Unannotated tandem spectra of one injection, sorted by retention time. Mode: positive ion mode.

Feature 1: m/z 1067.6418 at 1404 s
main peaks [>25%]: 955.5182
other peaks [<25%]: 843.3923 / 899.4561 / 1011.5814

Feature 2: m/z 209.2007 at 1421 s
main peaks [>25%]: 148.9996 / 167.0521 / 191.0286
other peaks [<25%]: 100.0873 / 139.0994 / 168.0497 / 182.1675 / 190.1937

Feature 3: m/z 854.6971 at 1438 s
main peaks [>25%]: 184.0092 / 794.6263 / 795.6365
other peaks [<25%]: 185.0706 / 592.4894 / 633.2797 / 670.5672 / 671.6355 / 796.7266 / 824.6958 / 825.5933 / 835.9562 / 836.8539 / 837.6853

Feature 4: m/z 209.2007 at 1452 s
main peaks [>25%]: 149.0193 / 167.0105 / 182.1598 / 191.0379
other peaks [<25%]: 100.1175 / 139.1080 / 152.1486 / 153.1485 / 166.1427 / 167.8672 / 181.1536

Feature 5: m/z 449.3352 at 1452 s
main peaks [>25%]: 149.0233 / 150.0267 / 350.3784 / 351.3814 / 410.3324 / 410.8290
other peaks [<25%]: 122.0182 / 151.0272 / 166.1870 / 187.0015 / 187.0089 / 258.7458 / 399.7418 / 403.4412 / 404.1395

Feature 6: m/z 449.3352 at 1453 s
main peaks [>25%]: 85.0988 / 99.0715 / 141.0939 / 142.1145 / 289.1398 / 290.1427 / 291.1250 / 308.1784 / 419.2473 / 420.0583 / 431.4214
other peaks [<25%]: 143.1024 / 151.0472 / 307.1407 / 309.2010 / 389.2071 / 391.2879 / 413.4124 / 430.7301 / 432.3051 / 440.1299 / 440.8992

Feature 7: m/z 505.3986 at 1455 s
main peaks [>25%]: 487.5455 / 488.4739 / 496.7932 / 497.5144
other peaks [<25%]: 253.0360 / 267.1311 / 274.2077 / 281.3129 / 364.4366 / 393.3925 / 403.3401 / 407.2184 / 417.3190 / 431.4813 / 445.3189 / 446.6975 / 447.3307 / 458.5212 / 463.3730 / 469.5049 / 477.5063 / 486.4926

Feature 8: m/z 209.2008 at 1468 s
main peaks [>25%]: 149.0320 / 167.0345 / 182.2177 / 191.0091
other peaks [<25%]: 100.0999 / 139.1696 / 152.1011 / 153.1796 / 166.1059

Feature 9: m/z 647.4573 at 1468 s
main peaks [>25%]: 647.4593
other peaks [<25%]: 147.1171 / 189.1642 / 291.1150 / 347.1778 / 348.1809 / 385.2301 / 403.2407 / 441.2926 / 442.2956 / 591.3969 / 592.4008

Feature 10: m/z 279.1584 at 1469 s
main peaks [>25%]: 149.0233

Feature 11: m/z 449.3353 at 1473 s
main peaks [>25%]: 85.1029 / 141.0981 / 289.1556 / 290.1850 / 291.2246 / 308.2612 / 309.2197 / 431.3375
other peaks [<25%]: 143.1289 / 149.1271 / 150.0826 / 151.0461 / 307.3775 / 315.2059 / 337.2051 / 389.3134 / 391.2400 / 393.1501 / 411.0112 / 413.3004 / 419.3904 / 440.8347

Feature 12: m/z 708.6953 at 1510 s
main peaks [>25%]: 632.6747 / 650.6429
other peaks [<25%]: 411.3975 / 536.6771 / 568.6066 / 575.5739 / 579.2230 / 581.4791 / 582.4933 / 631.6273 / 648.4406 / 651.7485 / 652.6103 / 653.7532 / 654.6816 / 663.6169 / 670.6321 / 672.6922 / 673.6216 / 689.8613 / 690.6309 / 691.6293

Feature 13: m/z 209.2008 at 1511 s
main peaks [>25%]: 149.0210 / 167.0234 / 182.1906 / 191.0717
other peaks [<25%]: 100.1386 / 139.1695 / 153.1497 / 166.1867 / 192.0919

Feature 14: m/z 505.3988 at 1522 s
main peaks [>25%]: 253.1117 / 445.2746 / 487.5049 / 497.0446
other peaks [<25%]: 281.0817 / 282.8832 / 351.1005 / 363.8299 / 411.3970 / 417.2112 / 429.3115 / 433.4518 / 446.0250 / 446.9903 / 447.7522 / 463.4232 / 470.3180 / 482.9031 / 486.7509 / 488.4002 / 489.2668 / 496.2749

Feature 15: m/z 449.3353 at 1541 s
main peaks [>25%]: 149.0235 / 150.0259 / 151.0273
other peaks [<25%]: 122.0877 / 129.0881 / 139.0541 / 241.9312 / 271.3289 / 357.7040 / 363.0948

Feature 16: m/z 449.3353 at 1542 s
main peaks [>25%]: 85.0998 / 99.1222 / 141.1322 / 142.1066 / 289.0507 / 290.1136 / 291.1375 / 309.2632 / 431.3214
other peaks [<25%]: 143.1802 / 149.0852 / 151.1134 / 308.2783 / 348.9128 / 361.3341 / 363.6946 / 368.8391 / 389.2587 / 391.1543 / 393.1614 / 413.6572 / 432.4617

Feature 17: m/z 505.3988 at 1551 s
main peaks [>25%]: 252.9344 / 445.1651 / 487.4360 / 497.0709
other peaks [<25%]: 223.2172 / 263.2400 / 265.2670 / 269.0342 / 281.3219 / 369.3961 / 387.9976 / 393.1203 / 406.9961 / 408.4122 / 417.3828 / 421.1282 / 429.3349 / 447.2109 / 448.1811 / 462.9023 / 469.7721 / 488.4422

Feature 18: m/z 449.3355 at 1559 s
main peaks [>25%]: 141.0852 / 142.0892 / 289.2003 / 290.1253 / 291.1581 / 308.2665 / 309.1971 / 431.3735
other peaks [<25%]: 83.1052 / 99.0384 / 149.0653 / 151.0007 / 169.1848 / 293.0362 / 301.3242 / 306.9764 / 319.1910 / 389.1605 / 391.0837 / 393.1294 / 421.6511 / 432.2458

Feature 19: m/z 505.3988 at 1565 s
main peaks [>25%]: 252.9854 / 447.2813 / 487.4933 / 496.8677 / 497.5964
other peaks [<25%]: 174.0568 / 235.0215 / 266.1744 / 267.0782 / 269.0847 / 281.0495 / 282.9497 / 376.8436 / 393.1983 / 423.3424 / 445.3515 / 446.0791 / 448.3549 / 464.3100 / 469.5050 / 486.5602 / 488.4521

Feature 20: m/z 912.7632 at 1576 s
main peaks [>25%]: 911.6623 / 912.6616
other peaks [<25%]: 911.3555 / 911.9425 / 912.1077 / 912.1857 / 912.2724 / 912.3495 / 912.4373

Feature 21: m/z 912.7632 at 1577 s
main peaks [>25%]: 601.5295 / 603.5685 / 895.7239
other peaks [<25%]: 277.2039 / 339.3422 / 575.4813 / 595.4440 / 599.5038 / 602.2027 / 613.6010 / 615.4622 / 625.5277 / 632.5635 / 731.6934 / 849.5746 / 851.8315 / 865.6234 / 877.7303 / 894.0879 / 896.3512

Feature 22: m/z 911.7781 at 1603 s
main peaks [>25%]: 910.6599 / 911.6619
other peaks [<25%]: 910.9455 / 911.0200 / 911.1101 / 911.1805 / 911.2787 / 911.3422 / 911.9501

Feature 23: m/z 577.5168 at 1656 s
main peaks [>25%]: 239.2605 / 247.2710 / 265.2717 / 313.2897 / 320.2807
other peaks [<25%]: 123.1427 / 135.1330 / 137.1696 / 149.1846 / 151.1677 / 163.2059 / 165.1769 / 240.2429 / 245.2584 / 246.2697 / 263.2566 / 264.2866 / 314.2997 / 319.2743 / 321.2846 / 502.4863 / 503.5840

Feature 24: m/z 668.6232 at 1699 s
main peaks [>25%]: 369.4533 / 370.3866 / 371.4325
other peaks [<25%]: 165.1976 / 176.1050 / 189.1119 / 286.2139 / 315.2855 / 361.6739 / 545.6896 / 594.4726 / 609.2477 / 615.5090 / 651.1475 / 651.7737

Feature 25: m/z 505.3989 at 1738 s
main peaks [>25%]: 487.5079 / 488.2907 / 497.0868
other peaks [<25%]: 151.0752 / 193.0692 / 253.0297 / 267.0412 / 283.1330 / 326.6925 / 379.3444 / 411.2809 / 415.3683 / 417.2565 / 420.8186 / 445.2404 / 447.3599 / 448.3551 / 459.4487 / 463.2468 / 464.4706 / 469.5089 / 470.5424

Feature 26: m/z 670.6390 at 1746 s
main peaks [>25%]: 303.1990 / 652.4315 / 653.4944
other peaks [<25%]: 283.2421 / 301.1731 / 312.3016 / 313.6887 / 369.2819 / 370.2686 / 371.3342 / 397.2112 / 425.4171 / 552.9155 / 555.3880 / 565.2966 / 610.4440 / 612.4305 / 624.4353 / 625.2793 / 626.4584 / 634.4407 / 661.6428

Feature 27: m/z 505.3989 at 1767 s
main peaks [>25%]: 444.8450 / 447.2643 / 487.3732 / 496.8286 / 497.4823
other peaks [<25%]: 253.0742 / 261.1693 / 352.9860 / 387.0060 / 408.0709 / 417.4915 / 419.9157 / 420.9507 / 431.4700 / 443.3596 / 445.4579 / 446.1398 / 450.2145 / 459.3852 / 463.3123 / 469.5580 / 488.3958

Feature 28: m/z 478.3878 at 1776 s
main peaks [>25%]: 418.2997 / 433.4468 / 460.2982 / 461.2961
other peaks [<25%]: 168.0943 / 323.0949 / 337.1492 / 352.0802 / 366.4417 / 389.3303 / 393.1421 / 394.0074 / 396.1533 / 397.0805 / 411.3095 / 415.2700 / 419.3553 / 420.1364 / 421.0154 / 440.2179 / 446.3224 / 447.4585

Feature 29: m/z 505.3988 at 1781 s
main peaks [>25%]: 447.1084 / 487.2721 / 488.3846 / 496.8914 / 505.3998
other peaks [<25%]: 253.1343 / 355.2687 / 368.8286 / 378.8884 / 379.7528 / 388.9751 / 393.2119 / 418.2778 / 419.9384 / 437.0974 / 445.1139 / 446.0040 / 448.1676 / 459.6864 / 462.2687 / 469.1885 / 497.5154

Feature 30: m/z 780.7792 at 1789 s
main peaks [>25%]: 311.2848 / 339.3328 / 367.3735 / 395.3874 / 423.4417 / 451.5063 / 479.4545 / 507.5386 / 535.5624 / 721.4921
other peaks [<25%]: 283.2351 / 325.3025 / 353.3768 / 437.4835 / 465.5120 / 493.5683 / 521.5948 / 549.6885 / 695.1180 / 745.6011 / 762.6293 / 763.5533

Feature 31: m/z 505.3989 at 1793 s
main peaks [>25%]: 445.1464 / 447.0715 / 487.4301 / 496.8423 / 497.4992
other peaks [<25%]: 253.1926 / 329.1652 / 334.8466 / 357.2005 / 369.1772 / 411.2768 / 419.3556 / 420.0080 / 422.4846 / 428.4088 / 437.1415 / 446.3894 / 448.1222 / 469.3257 / 478.1860 / 486.7897 / 488.4165

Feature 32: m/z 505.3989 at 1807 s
main peaks [>25%]: 445.3712 / 447.1353 / 487.4910 / 488.3233 / 497.0135
other peaks [<25%]: 123.0853 / 249.1922 / 253.0688 / 329.3062 / 385.0768 / 386.9832 / 387.9652 / 389.0759 / 392.9899 / 420.8332 / 423.1859 / 446.1996 / 448.1175 / 461.3328 / 463.4103 / 469.2948 / 497.6824

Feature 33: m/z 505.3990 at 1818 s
main peaks [>25%]: 445.0797 / 447.2685 / 487.3636 / 488.3560 / 496.8108 / 497.4118
other peaks [<25%]: 343.1367 / 347.1262 / 355.1319 / 370.7584 / 385.8035 / 387.0617 / 403.0314 / 419.1790 / 420.0383 / 421.0847 / 423.2146 / 432.7769 / 437.0955 / 443.2613 / 469.1776 / 498.2628

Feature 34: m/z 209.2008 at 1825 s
main peaks [>25%]: 139.1047 / 149.0312 / 167.0633 / 182.1585 / 190.9866
other peaks [<25%]: 152.1255 / 153.1934 / 166.1355

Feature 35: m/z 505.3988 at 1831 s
main peaks [>25%]: 447.1490 / 487.4228 / 488.3452 / 496.8638 / 505.3958
other peaks [<25%]: 222.0804 / 225.1696 / 253.0745 / 329.3089 / 378.2849 / 385.1190 / 390.1951 / 392.8377 / 415.0807 / 420.2652 / 421.0071 / 423.1879 / 445.0062 / 446.2452 / 448.0334 / 463.1641 / 469.1823

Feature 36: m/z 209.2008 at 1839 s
main peaks [>25%]: 149.0177 / 167.0446 / 182.2131 / 191.0076
other peaks [<25%]: 152.1900 / 153.1982

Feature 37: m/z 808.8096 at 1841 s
main peaks [>25%]: 311.3166 / 339.2979 / 367.4149 / 395.4690 / 423.4980 / 451.4932 / 479.5148 / 493.5089 / 507.4996 / 535.5128 / 749.6066
other peaks [<25%]: 325.3909 / 353.3408 / 465.5314 / 521.4941 / 549.6603 / 723.3983 / 724.2291 / 750.7580 / 773.4890 / 790.6647 / 791.6052

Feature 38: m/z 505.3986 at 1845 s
main peaks [>25%]: 446.1360 / 447.1550 / 487.4563 / 497.0041
other peaks [<25%]: 174.1175 / 209.8444 / 269.0341 / 282.9706 / 329.2507 / 355.0328 / 375.3304 / 387.1441 / 389.1006 / 393.2391 / 419.9873 / 420.9037 / 422.9907 / 423.9568 / 445.3228 / 486.7558 / 488.5166 / 496.2786

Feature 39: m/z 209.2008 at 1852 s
main peaks [>25%]: 139.0907 / 149.0204 / 166.9573 / 182.2039 / 191.0176
other peaks [<25%]: 100.1372 / 152.1920 / 168.0036 / 192.1498

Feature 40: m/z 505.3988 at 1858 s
main peaks [>25%]: 445.1247 / 447.1454 / 487.4902 / 488.2910 / 497.0984
other peaks [<25%]: 253.0842 / 321.0151 / 371.4510 / 387.0089 / 389.3696 / 420.5113 / 422.9822 / 431.1898 / 436.9127 / 446.1625 / 448.0435 / 461.1256 / 463.2675 / 468.4693 / 469.3164 / 478.4006 / 486.7994

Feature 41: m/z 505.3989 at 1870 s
main peaks [>25%]: 420.9864 / 445.1105 / 447.1583 / 487.3839 / 488.3614 / 496.9169 / 497.5622
other peaks [<25%]: 253.0378 / 328.8800 / 331.3228 / 343.2173 / 355.9637 / 365.0341 / 388.9549 / 390.0111 / 401.0787 / 419.8586 / 423.1368 / 446.1948 / 447.8973 / 469.4922 / 486.5886

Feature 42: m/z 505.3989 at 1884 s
main peaks [>25%]: 445.0356 / 447.0341 / 487.3351 / 496.8571
other peaks [<25%]: 210.9400 / 307.2757 / 329.3031 / 385.0954 / 387.1826 / 389.1432 / 419.9713 / 420.8314 / 423.0802 / 436.9746 / 443.0102 / 445.8511 / 460.4997 / 462.0165 / 463.2623 / 464.1345 / 488.2426 / 497.6051

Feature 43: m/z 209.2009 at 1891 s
main peaks [>25%]: 148.9991 / 166.9752 / 182.2280 / 191.0065
other peaks [<25%]: 100.1042 / 139.1486 / 152.1672 / 180.8765 / 191.9522

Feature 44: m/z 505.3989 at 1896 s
main peaks [>25%]: 445.1904 / 447.0455 / 487.4263 / 496.8074 / 497.4358
other peaks [<25%]: 283.0917 / 329.2729 / 364.9103 / 387.0576 / 389.0702 / 389.9018 / 419.9739 / 420.9806 / 423.2391 / 429.5234 / 446.2356 / 461.1200 / 463.0670 / 469.4284 / 470.2545 / 486.7148 / 488.3014

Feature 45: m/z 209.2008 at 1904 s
main peaks [>25%]: 139.0804 / 149.0385 / 167.0039 / 182.1766 / 190.9144
other peaks [<25%]: 152.1636 / 153.2027 / 182.7942

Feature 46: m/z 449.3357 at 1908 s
main peaks [>25%]: 99.1207 / 141.0713 / 142.1265 / 289.2249 / 290.1246 / 291.1152 / 308.1439 / 309.1749 / 431.2699
other peaks [<25%]: 85.0759 / 143.1408 / 150.0644 / 288.1899 / 293.1566 / 301.2233 / 363.9118 / 365.0536 / 371.1399 / 389.2192 / 391.0806 / 393.0741 / 433.1859

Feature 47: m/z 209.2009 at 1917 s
main peaks [>25%]: 149.0299 / 167.0768 / 182.2020 / 191.0012
other peaks [<25%]: 100.1227 / 139.1711 / 153.1147 / 166.1771

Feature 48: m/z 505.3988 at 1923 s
main peaks [>25%]: 445.1302 / 447.1751 / 487.3988 / 496.8287 / 505.3984
other peaks [<25%]: 253.0438 / 329.3257 / 348.1569 / 386.2668 / 387.0639 / 389.0759 / 420.0134 / 421.0612 / 423.1465 / 446.0559 / 448.0587 / 461.1639 / 464.2936 / 469.3434 / 488.2599 / 488.9331 / 497.5158

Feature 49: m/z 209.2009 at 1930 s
main peaks [>25%]: 139.1018 / 149.0111 / 167.0238 / 182.1724 / 191.0565
other peaks [<25%]: 59.0603 / 134.9740 / 152.1851

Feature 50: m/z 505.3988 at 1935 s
main peaks [>25%]: 447.1482 / 487.3100 / 496.8643
other peaks [<25%]: 253.1810 / 329.1827 / 335.1151 / 386.6631 / 388.9561 / 390.0746 / 417.0375 / 419.9585 / 420.9785 / 422.9307 / 424.0185 / 437.8853 / 445.1713 / 446.0757 / 447.9417 / 462.9574 / 469.2449 / 470.0638 / 488.2298

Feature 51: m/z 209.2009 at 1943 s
main peaks [>25%]: 148.9952 / 167.0428 / 191.0318
other peaks [<25%]: 139.0993 / 152.1237 / 153.1805 / 182.1864 / 189.9778

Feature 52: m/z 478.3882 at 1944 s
main peaks [>25%]: 167.9935
other peaks [<25%]: 128.9534 / 132.1298 / 169.9919 / 171.8419 / 195.0097 / 205.0665 / 210.7850 / 211.0007 / 370.6760 / 418.3170 / 460.2342

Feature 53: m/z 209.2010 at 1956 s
main peaks [>25%]: 139.0845 / 149.0126 / 167.0162 / 182.1682 / 190.9922
other peaks [<25%]: 192.1336 / 206.2182

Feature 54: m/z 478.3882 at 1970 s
main peaks [>25%]: 167.9935
other peaks [<25%]: 99.8636 / 128.9536 / 159.1712 / 185.8163 / 205.0670 / 407.2759 / 460.2342 / 472.3329 / 473.5125

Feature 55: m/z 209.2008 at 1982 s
main peaks [>25%]: 149.0372 / 167.0459 / 182.2209 / 190.9932
other peaks [<25%]: 139.1255 / 152.1657 / 153.1839 / 166.0966

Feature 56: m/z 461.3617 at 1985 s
main peaks [>25%]: 85.1062 / 99.1107 / 141.1404 / 155.1312 / 289.1165 / 303.1043 / 307.1787
other peaks [<25%]: 83.0926 / 113.1485 / 149.0777 / 166.9969 / 300.6973 / 321.2128 / 343.1026 / 345.1629 / 376.9736 / 401.2191 / 403.1982 / 416.4768 / 443.4023 / 444.3011 / 452.7846

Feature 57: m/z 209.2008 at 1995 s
main peaks [>25%]: 149.0137 / 167.0315 / 182.1347 / 190.9935
other peaks [<25%]: 139.0918 / 153.1716 / 167.9613 / 206.1879

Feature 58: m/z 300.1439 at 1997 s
main peaks [>25%]: 137.0136 / 197.1807 / 242.1822 / 245.0479 / 282.2013 / 283.1940
other peaks [<25%]: 239.2016 / 239.9854 / 256.0802 / 264.2515

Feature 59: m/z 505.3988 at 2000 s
main peaks [>25%]: 487.3200 / 497.0874 / 505.3915
other peaks [<25%]: 253.0552 / 330.2252 / 355.3781 / 387.0483 / 389.0720 / 415.1252 / 417.3579 / 419.9283 / 420.8557 / 423.1166 / 429.2309 / 445.0565 / 446.1719 / 447.2015 / 448.0797 / 469.4463 / 486.6842 / 488.2670 / 489.0435

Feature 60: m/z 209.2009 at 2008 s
main peaks [>25%]: 149.0373 / 167.0474 / 182.1669 / 191.0070
other peaks [<25%]: 100.1380 / 139.1801 / 167.8634

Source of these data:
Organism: Homo sapiens
Preparation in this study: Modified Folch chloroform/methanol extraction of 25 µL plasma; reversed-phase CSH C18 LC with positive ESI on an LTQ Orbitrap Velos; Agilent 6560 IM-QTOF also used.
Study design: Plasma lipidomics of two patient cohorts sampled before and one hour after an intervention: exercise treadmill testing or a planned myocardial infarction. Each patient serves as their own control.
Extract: modified Folch chloroform/methanol
Material: plasma
Method: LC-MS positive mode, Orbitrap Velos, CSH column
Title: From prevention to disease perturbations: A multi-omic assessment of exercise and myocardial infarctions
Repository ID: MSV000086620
